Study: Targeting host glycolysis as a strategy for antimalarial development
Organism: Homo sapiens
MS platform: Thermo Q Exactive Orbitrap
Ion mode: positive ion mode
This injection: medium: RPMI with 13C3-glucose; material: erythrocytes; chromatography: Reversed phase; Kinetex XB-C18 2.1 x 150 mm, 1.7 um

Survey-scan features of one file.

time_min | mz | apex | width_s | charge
1.56 | 126.494 | 1.8e5 | 5 | -
1.56 | 176.975 | 1.1e5 | 8 | -
1.56 | 258.886 | 7.8e4 | 7 | -
1.56 | 72.938 | 7.5e4 | 5 | -
1.56 | 245.078 | 5.9e4 | 4 | -
1.57 | 196.952 | 1.4e5 | 12 | -
1.57 | 275.915 | 1.4e5 | 9 | -
1.57 | 127.050 | 5.9e4 | 6 | -
1.57 | 236.939 | 5.3e4 | 5 | -
1.57 | 261.109 | 5.2e4 | 4 | -
1.58 | 108.001 | 2.2e5 | 6 | -
1.58 | 173.078 | 1.6e5 | 4 | -
1.58 | 187.108 | 5.8e4 | 6 | -
1.59 | 147.044 | 1.9e5 | 8 | -
1.59 | 135.928 | 1.5e5 | 4 | -
1.59 | 107.050 | 7.9e4 | 4 | -
1.61 | 210.933 | 1.4e5 | 8 | -
1.61 | 182.942 | 1.4e5 | 4 | -
1.61 | 119.004 | 7.0e4 | 6 | -
1.61 | 129.514 | 6.4e4 | 8 | -
1.62 | 152.074 | 1.8e5 | 6 | -
1.62 | 210.116 | 1.5e5 | 11 | -
1.62 | 239.975 | 1.5e5 | 12 | -
1.62 | 238.928 | 7.9e4 | 9 | -
1.62 | 119.050 | 5.9e4 | 5 | -
1.63 | 89.508 | 2.0e5 | 27 | -
1.63 | 120.528 | 1.9e5 | 8 | -
1.63 | 239.162 | 1.4e5 | 6 | -
1.64 | 157.515 | 2.9e5 | 3 | -
1.64 | 350.102 | 2.0e5 | 5 | -
1.64 | 133.101 | 1.2e5 | 8 | -
1.65 | 200.972 | 1.8e5 | 5 | -
1.66 | 98.513 | 2.9e5 | 7 | -
1.66 | 122.060 | 2.3e5 | 8 | -
1.66 | 74.062 | 7.3e4 | 10 | -
1.66 | 184.961 | 5.4e4 | 5 | -
1.66 | 157.170 | 5.3e4 | 11 | -
1.66 | 175.119 | 4.9e4 | 6 | -
1.66 | 217.003 | 4.6e4 | 3 | -
1.67 | 76.022 | 1.6e5 | 6 | -
1.67 | 171.076 | 6.5e4 | 6 | -
1.67 | 150.063 | 5.6e4 | 5 | -
1.68 | 354.096 | 2.6e5 | 6 | -
1.68 | 396.979 | 1.5e5 | 3 | -
1.68 | 116.966 | 1.1e5 | 12 | -
1.68 | 181.951 | 5.5e4 | 5 | -
1.69 | 145.954 | 1.6e5 | 6 | -
1.69 | 142.032 | 1.4e5 | 6 | -
1.69 | 362.011 | 1.3e5 | 2 | -
1.69 | 117.935 | 1.1e5 | 4 | -
1.69 | 364.011 | 1.0e5 | 4 | -
1.69 | 180.052 | 9.6e4 | 4 | -
1.69 | 72.938 | 8.8e4 | 3 | -
1.69 | 134.979 | 6.1e4 | 12 | -
1.70 | 173.523 | 1.8e5 | 5 | -
1.70 | 118.943 | 1.3e5 | 8 | -
1.70 | 183.138 | 5.0e4 | 4 | -
1.71 | 668.085 | 2.5e5 | 6 | -
1.71 | 291.065 | 2.4e5 | 6 | -
1.71 | 103.521 | 1.9e5 | 4 | -
1.71 | 424.052 | 1.6e5 | 5 | -
1.71 | 340.081 | 1.5e5 | 6 | -
1.71 | 211.962 | 1.5e5 | 8 | -
1.72 | 94.516 | 2.4e5 | 9 | -
1.72 | 324.402 | 2.4e5 | 6 | -
1.72 | 165.938 | 2.3e5 | 9 | -
1.72 | 77.022 | 2.2e5 | 6 | -
1.72 | 546.189 | 1.3e5 | 3 | -
1.72 | 205.970 | 1.2e5 | 4 | -
1.72 | 324.412 | 1.2e5 | 8 | -
1.72 | 97.995 | 1.1e5 | 8 | -
1.72 | 224.972 | 6.3e4 | 3 | -
1.73 | 187.985 | 2.1e5 | 7 | -
1.73 | 229.012 | 1.9e5 | 8 | -
1.73 | 245.059 | 1.8e5 | 7 | -
1.73 | 188.023 | 1.3e5 | 4 | -
1.74 | 119.018 | 2.5e5 | 4 | -
1.74 | 133.966 | 2.3e5 | 4 | -
1.74 | 122.060 | 2.2e5 | 6 | -
1.74 | 128.986 | 2.0e5 | 6 | -
1.74 | 146.996 | 1.6e5 | 9 | -
1.74 | 151.977 | 1.6e5 | 6 | -
1.74 | 251.993 | 1.6e5 | 7 | -
1.74 | 193.002 | 1.5e5 | 3 | -
1.74 | 177.992 | 1.4e5 | 4 | -
1.74 | 207.000 | 1.3e5 | 8 | -
1.74 | 220.003 | 1.3e5 | 5 | -
1.74 | 167.143 | 1.2e5 | 13 | -
1.74 | 110.976 | 9.8e4 | 3 | -
1.74 | 363.253 | 8.0e4 | 14 | -
1.74 | 277.062 | 7.3e4 | 6 | -
1.74 | 205.029 | 5.3e4 | 3 | -
1.75 | 202.988 | 2.4e5 | 10 | -
1.75 | 152.002 | 1.4e5 | 6 | -
1.75 | 231.987 | 1.4e5 | 4 | -
1.75 | 85.049 | 1.4e5 | 7 | -
1.75 | 229.155 | 1.3e5 | 8 | -
1.75 | 119.090 | 1.1e5 | 4 | -
1.75 | 165.983 | 9.3e4 | 4 | -
1.75 | 114.965 | 9.1e4 | 7 | -
1.75 | 189.981 | 9.1e4 | 8 | -
1.75 | 331.959 | 8.6e4 | 4 | -
1.76 | 113.009 | 1.2e5 | 4 | -
1.76 | 79.050 | 1.2e5 | 4 | -
1.76 | 177.128 | 9.7e4 | 6 | -
1.78 | 185.985 | 1.6e5 | 15 | -
1.78 | 170.013 | 1.3e5 | 9 | -
1.78 | 419.315 | 1.3e5 | 8 | -
1.78 | 165.007 | 8.7e4 | 9 | -
1.78 | 106.024 | 8.3e4 | 5 | -
1.79 | 189.956 | 1.5e5 | 9 | -
1.81 | 241.155 | 2.4e5 | 20 | -
1.81 | 223.968 | 1.5e5 | 19 | -
1.81 | 278.081 | 1.4e5 | 8 | -
1.81 | 108.001 | 1.4e5 | 8 | -
1.81 | 193.930 | 1.2e5 | 4 | -
1.81 | 109.001 | 9.7e4 | 4 | -
1.81 | 191.978 | 8.7e4 | 6 | -
1.82 | 90.948 | 2.4e5 | 70 | -
1.82 | 111.969 | 1.8e5 | 71 | -
1.82 | 112.956 | 1.1e5 | 68 | -
1.82 | 161.961 | 1.0e5 | 9 | -
1.82 | 129.954 | 9.3e4 | 8 | -
1.82 | 129.055 | 5.4e4 | 6 | -
1.82 | 155.070 | 5.3e4 | 5 | -
1.82 | 105.935 | 4.6e4 | 5 | -
1.83 | 392.287 | 7.2e4 | 8 | -
1.83 | 217.159 | 6.7e4 | 4 | -
1.84 | 78.014 | 1.2e5 | 24 | -
1.84 | 72.938 | 1.1e5 | 18 | -
1.84 | 110.105 | 9.0e4 | 5 | -
1.85 | 99.092 | 6.8e4 | 7 | -
1.86 | 100.015 | 2.9e5 | 3 | -
1.86 | 140.082 | 1.1e5 | 12 | -
1.86 | 340.871 | 8.1e4 | 15 | -
1.86 | 77.071 | 7.9e4 | 49 | -
1.87 | 197.945 | 1.3e5 | 7 | -
1.87 | 470.144 | 1.1e5 | 6 | -
1.87 | 125.964 | 1.0e5 | 9 | -
1.87 | 179.017 | 9.0e4 | 9 | -
1.87 | 250.209 | 8.7e4 | 15 | -
1.87 | 100.113 | 8.4e4 | 9 | -
1.87 | 156.102 | 6.1e4 | 5 | -
1.88 | 142.991 | 9.3e4 | 3 | -
1.88 | 169.086 | 8.2e4 | 6 | -
1.89 | 126.103 | 9.1e4 | 10 | -
1.89 | 111.092 | 7.3e4 | 22 | -
1.90 | 332.562 | 1.8e5 | 10 | -
1.90 | 91.505 | 1.4e5 | 41 | -
1.90 | 167.070 | 1.0e5 | 10 | -
1.90 | 363.253 | 9.2e4 | 5 | -
1.90 | 155.070 | 7.6e4 | 8 | -
1.90 | 166.070 | 7.3e4 | 6 | -
1.90 | 139.087 | 7.0e4 | 8 | -
1.91 | 664.115 | 9.7e4 | 5 | -
1.91 | 146.118 | 9.6e4 | 10 | -
1.91 | 196.952 | 8.8e4 | 7 | -
1.91 | 143.070 | 8.4e4 | 5 | -
1.91 | 164.079 | 7.4e4 | 12 | -
1.92 | 251.185 | 9.3e4 | 15 | -
1.92 | 132.115 | 9.3e4 | 20 | -
1.93 | 110.021 | 1.7e5 | 14 | -
1.93 | 253.990 | 1.2e5 | 24 | -
1.93 | 108.001 | 8.9e4 | 6 | -
1.93 | 128.082 | 8.4e4 | 27 | -
1.93 | 102.128 | 7.6e4 | 19 | -
1.93 | 181.086 | 6.2e4 | 6 | -
1.94 | 118.943 | 1.4e5 | 8 | -
1.94 | 149.117 | 8.8e4 | 9 | -
1.94 | 150.063 | 7.6e4 | 12 | -
1.94 | 167.082 | 7.3e4 | 14 | -
1.94 | 189.127 | 7.1e4 | 5 | -
1.95 | 98.962 | 2.0e5 | 62 | -
1.95 | 303.884 | 1.9e5 | 42 | -
1.95 | 217.957 | 1.3e5 | 52 | -
1.95 | 158.972 | 1.1e5 | 8 | -
1.95 | 108.959 | 1.0e5 | 16 | -
1.95 | 187.960 | 9.9e4 | 8 | -
1.95 | 181.988 | 9.8e4 | 10 | -
1.95 | 217.159 | 8.9e4 | 6 | -
1.95 | 145.930 | 8.4e4 | 6 | -
1.95 | 136.953 | 8.4e4 | 8 | -
1.95 | 177.958 | 8.0e4 | 8 | -
1.95 | 78.989 | 7.2e4 | 6 | -
1.96 | 372.101 | 1.0e5 | 10 | -
1.96 | 232.980 | 1.0e5 | 39 | -
1.96 | 251.201 | 9.0e4 | 11 | -
1.96 | 158.003 | 8.6e4 | 3 | -
1.96 | 101.509 | 8.5e4 | 17 | -
1.96 | 129.055 | 7.9e4 | 6 | -
1.96 | 223.169 | 6.4e4 | 5 | -
1.97 | 355.070 | 1.1e5 | 4 | -
1.97 | 88.113 | 8.6e4 | 5 | -
1.97 | 171.102 | 8.0e4 | 53 | -
1.97 | 117.070 | 7.8e4 | 11 | -
1.97 | 227.201 | 7.6e4 | 17 | -
1.99 | 221.948 | 9.6e4 | 20 | -
1.99 | 119.004 | 6.5e4 | 11 | -
2.00 | 195.993 | 7.9e4 | 14 | -
2.00 | 109.522 | 7.0e4 | 11 | -
2.02 | 98.014 | 1.4e5 | 60 | -
2.02 | 125.964 | 8.7e4 | 61 | -
2.02 | 129.514 | 7.0e4 | 6 | -
2.02 | 120.981 | 6.9e4 | 5 | -
2.03 | 111.985 | 1.3e5 | 64 | -
2.03 | 160.097 | 7.5e4 | 27 | -
2.06 | 127.123 | 9.1e4 | 13 | -
2.06 | 126.103 | 8.3e4 | 15 | -
2.07 | 112.018 | 2.8e5 | 15 | -
2.07 | 158.986 | 9.7e4 | 13 | -
2.07 | 344.091 | 7.9e4 | 4 | -
2.07 | 154.086 | 7.5e4 | 12 | -
2.07 | 175.112 | 7.2e4 | 5 | -
2.07 | 146.118 | 6.1e4 | 7 | -
2.08 | 519.138 | 6.9e4 | 10 | -
2.09 | 179.048 | 7.9e4 | 6 | -
2.10 | 87.526 | 1.3e5 | 23 | -
2.10 | 104.043 | 6.6e4 | 6 | -
2.11 | 236.939 | 1.6e5 | 48 | -
2.11 | 161.012 | 1.4e5 | 23 | -
2.11 | 219.054 | 1.2e5 | 13 | -
2.11 | 322.107 | 1.2e5 | 8 | -
2.11 | 155.974 | 1.1e5 | 52 | -
2.11 | 122.020 | 9.5e4 | 50 | -
2.11 | 419.315 | 8.5e4 | 15 | -
2.11 | 177.957 | 8.5e4 | 16 | -
2.11 | 185.092 | 7.7e4 | 24 | -
2.11 | 183.081 | 7.4e4 | 11 | -
2.11 | 213.941 | 7.2e4 | 10 | -
2.11 | 185.984 | 7.0e4 | 39 | -
2.11 | 251.201 | 6.7e4 | 6 | -
2.11 | 175.108 | 6.5e4 | 17 | -
2.11 | 190.988 | 6.1e4 | 5 | -
2.12 | 89.941 | 2.3e5 | 10 | -
2.12 | 145.954 | 2.1e5 | 57 | -
2.12 | 140.996 | 2.0e5 | 60 | -
2.12 | 140.962 | 1.9e5 | 60 | -
2.12 | 117.935 | 1.6e5 | 54 | -
2.12 | 114.957 | 1.1e5 | 24 | -
2.12 | 129.951 | 1.0e5 | 23 | -
2.12 | 175.977 | 9.7e4 | 25 | -
2.12 | 142.991 | 9.3e4 | 47 | -
2.12 | 129.954 | 8.7e4 | 48 | -
2.12 | 215.125 | 8.6e4 | 23 | -
2.12 | 99.092 | 7.6e4 | 16 | -
2.12 | 225.911 | 7.3e4 | 23 | -
2.12 | 120.981 | 7.2e4 | 48 | -
2.12 | 115.039 | 6.8e4 | 5 | -
2.12 | 150.014 | 6.8e4 | 16 | -
2.12 | 110.105 | 6.6e4 | 17 | -
2.12 | 392.287 | 6.2e4 | 31 | -
2.12 | 128.115 | 5.3e4 | 5 | -
2.14 | 258.886 | 2.2e5 | 53 | -
2.14 | 163.965 | 2.1e5 | 60 | -
2.14 | 179.972 | 1.3e5 | 67 | -
2.14 | 245.078 | 1.1e5 | 27 | -
2.14 | 193.987 | 1.1e5 | 29 | -
2.14 | 178.058 | 1.0e5 | 15 | -
2.14 | 129.055 | 8.1e4 | 23 | -
2.14 | 161.961 | 8.0e4 | 15 | -
2.14 | 149.045 | 7.4e4 | 21 | -
2.14 | 223.988 | 6.9e4 | 6 | -
2.14 | 180.066 | 6.4e4 | 9 | -
2.15 | 217.003 | 1.7e5 | 26 | -
2.15 | 145.930 | 7.7e4 | 40 | -
2.15 | 159.065 | 7.6e4 | 8 | -
2.15 | 82.538 | 7.2e4 | 6 | -
2.15 | 169.159 | 6.6e4 | 7 | -
2.15 | 377.263 | 6.5e4 | 8 | -
2.16 | 165.983 | 9.0e4 | 59 | -
2.16 | 238.071 | 6.8e4 | 5 | -
2.17 | 158.972 | 9.7e4 | 48 | -
2.17 | 213.923 | 8.9e4 | 24 | -
2.18 | 133.975 | 1.7e5 | 68 | -
2.18 | 146.982 | 9.4e4 | 63 | -
2.18 | 136.953 | 7.8e4 | 8 | -
2.18 | 114.966 | 6.7e4 | 18 | -
2.19 | 314.084 | 7.3e4 | 17 | -
2.19 | 154.086 | 7.1e4 | 3 | -
2.20 | 111.092 | 7.6e4 | 12 | -
2.23 | 233.113 | 1.2e5 | 4 | -
2.23 | 180.946 | 7.1e4 | 10 | -
2.24 | 131.123 | 5.9e4 | 5 | -
2.24 | 190.987 | 5.8e4 | 4 | -
2.24 | 86.033 | 5.1e4 | 5 | -
2.25 | 79.037 | 7.7e4 | 8 | -
2.25 | 100.113 | 6.7e4 | 15 | -
2.25 | 159.065 | 6.1e4 | 6 | -
2.25 | 126.066 | 5.9e4 | 5 | -
2.29 | 183.081 | 7.3e4 | 4 | -
2.29 | 116.090 | 6.8e4 | 11 | -
2.30 | 274.972 | 7.3e4 | 7 | -
2.31 | 275.889 | 1.2e5 | 32 | -
2.31 | 108.518 | 7.6e4 | 21 | -
2.31 | 243.922 | 6.3e4 | 10 | -
2.32 | 101.509 | 8.6e4 | 48 | -
2.33 | 131.053 | 1.0e5 | 19 | -
2.33 | 303.058 | 8.2e4 | 27 | -
2.33 | 96.962 | 6.9e4 | 13 | -
2.33 | 116.547 | 6.5e4 | 5 | -
2.34 | 118.968 | 2.0e5 | 59 | -
2.34 | 246.977 | 1.0e5 | 23 | -
2.34 | 88.005 | 9.8e4 | 37 | -
2.34 | 120.056 | 7.5e4 | 11 | -
2.34 | 99.092 | 6.9e4 | 5 | -
2.34 | 71.086 | 5.1e4 | 5 | -
2.35 | 120.528 | 9.3e4 | 17 | -
2.36 | 156.991 | 2.1e5 | 67 | -
2.36 | 112.967 | 1.6e5 | 68 | -
2.36 | 116.002 | 8.1e4 | 38 | -
2.36 | 135.970 | 8.1e4 | 37 | -
2.36 | 174.977 | 7.2e4 | 12 | -
2.36 | 144.966 | 6.2e4 | 7 | -
2.38 | 150.014 | 5.5e4 | 7 | -
2.41 | 419.315 | 7.8e4 | 18 | -
2.41 | 116.079 | 4.9e4 | 3 | -
2.42 | 139.963 | 6.6e4 | 23 | -
2.42 | 180.946 | 6.1e4 | 5 | -
2.44 | 126.103 | 7.4e4 | 39 | -
2.44 | 326.056 | 6.6e4 | 3 | -
2.46 | 139.087 | 6.8e4 | 15 | -
2.46 | 186.076 | 5.7e4 | 8 | -
2.46 | 180.066 | 5.7e4 | 16 | -
2.46 | 195.138 | 5.5e4 | 7 | -
2.46 | 201.123 | 5.4e4 | 6 | -
2.46 | 167.056 | 4.8e4 | 6 | -
2.47 | 308.081 | 1.4e5 | 21 | -
2.47 | 129.054 | 7.1e4 | 5 | -
2.47 | 221.973 | 6.2e4 | 3 | -
2.47 | 102.128 | 6.1e4 | 20 | -
2.47 | 139.018 | 5.7e4 | 8 | -
2.47 | 327.008 | 5.6e4 | 6 | -
2.48 | 317.115 | 1.0e5 | 5 | -
2.48 | 613.159 | 9.7e4 | 21 | -
2.48 | 205.097 | 5.2e4 | 7 | -
2.49 | 193.143 | 5.4e4 | 18 | -
2.50 | 162.998 | 4.9e4 | 7 | -
2.51 | 105.935 | 5.9e4 | 7 | -
2.54 | 234.019 | 1.1e5 | 56 | -
2.54 | 158.986 | 9.6e4 | 39 | -
2.54 | 116.090 | 6.4e4 | 14 | -
2.54 | 82.538 | 6.3e4 | 13 | -
2.54 | 150.014 | 5.8e4 | 22 | -
2.54 | 143.118 | 5.7e4 | 9 | -
2.56 | 183.081 | 6.0e4 | 12 | -
2.57 | 187.917 | 1.3e5 | 22 | -
2.57 | 241.216 | 5.6e4 | 7 | -
2.58 | 131.123 | 5.8e4 | 14 | -
2.58 | 126.066 | 5.1e4 | 3 | -
2.59 | 189.127 | 5.5e4 | 7 | -
2.60 | 96.962 | 6.3e4 | 9 | -
2.60 | 257.247 | 5.8e4 | 7 | -
2.60 | 205.097 | 5.7e4 | 5 | -
2.61 | 114.967 | 6.5e4 | 8 | -
2.61 | 238.952 | 6.0e4 | 12 | -
2.62 | 181.159 | 7.2e4 | 22 | -
2.62 | 79.000 | 6.4e4 | 11 | -
2.62 | 150.055 | 5.0e4 | 5 | -
2.64 | 234.956 | 7.3e4 | 13 | -
2.64 | 223.988 | 6.8e4 | 32 | -
2.64 | 108.081 | 4.5e4 | 5 | -
2.65 | 99.532 | 2.4e5 | 41 | -
2.65 | 91.028 | 1.2e5 | 61 | -
2.65 | 120.528 | 7.5e4 | 5 | -
2.65 | 203.912 | 6.2e4 | 14 | -
2.65 | 100.073 | 5.6e4 | 5 | -
2.65 | 233.922 | 5.5e4 | 13 | -
2.66 | 79.520 | 6.6e4 | 19 | -
2.66 | 96.531 | 6.3e4 | 11 | -
2.68 | 215.912 | 2.5e5 | 24 | -
2.69 | 185.901 | 8.5e4 | 16 | -
2.69 | 131.049 | 8.2e4 | 17 | -
2.69 | 215.936 | 6.3e4 | 26 | -
2.69 | 77.071 | 5.6e4 | 3 | -
2.69 | 219.174 | 5.6e4 | 4 | -
2.70 | 168.066 | 6.9e4 | 18 | -
2.70 | 103.055 | 6.7e4 | 12 | -
2.71 | 105.037 | 6.9e4 | 20 | -
2.72 | 144.081 | 5.7e4 | 6 | -
2.75 | 129.055 | 8.6e4 | 23 | -
2.75 | 158.087 | 6.9e4 | 16 | -
2.75 | 136.105 | 6.6e4 | 10 | -
2.75 | 171.113 | 6.0e4 | 7 | -
2.75 | 175.108 | 5.4e4 | 7 | -
2.77 | 293.855 | 6.0e4 | 7 | -
2.77 | 65.994 | 5.8e4 | 4 | -
2.83 | 153.937 | 6.7e4 | 13 | -
2.83 | 77.071 | 6.0e4 | 7 | -
2.86 | 163.050 | 4.8e4 | 7 | -
2.87 | 251.164 | 6.4e4 | 11 | -
2.87 | 69.034 | 4.5e4 | 7 | -
2.88 | 111.092 | 6.9e4 | 30 | -
2.88 | 352.117 | 6.1e4 | 5 | -
2.88 | 229.216 | 5.7e4 | 7 | -
2.88 | 150.930 | 5.7e4 | 5 | -
2.88 | 191.082 | 5.3e4 | 9 | -
2.88 | 129.070 | 4.9e4 | 7 | -
2.88 | 193.143 | 4.4e4 | 7 | -
2.89 | 223.988 | 5.8e4 | 8 | -
2.89 | 229.907 | 5.6e4 | 5 | -
2.89 | 238.952 | 4.6e4 | 5 | -
2.90 | 236.209 | 4.9e4 | 3 | -
2.96 | 134.060 | 4.9e4 | 5 | -
2.96 | 228.232 | 4.7e4 | 5 | -
2.97 | 172.097 | 5.2e4 | 11 | -
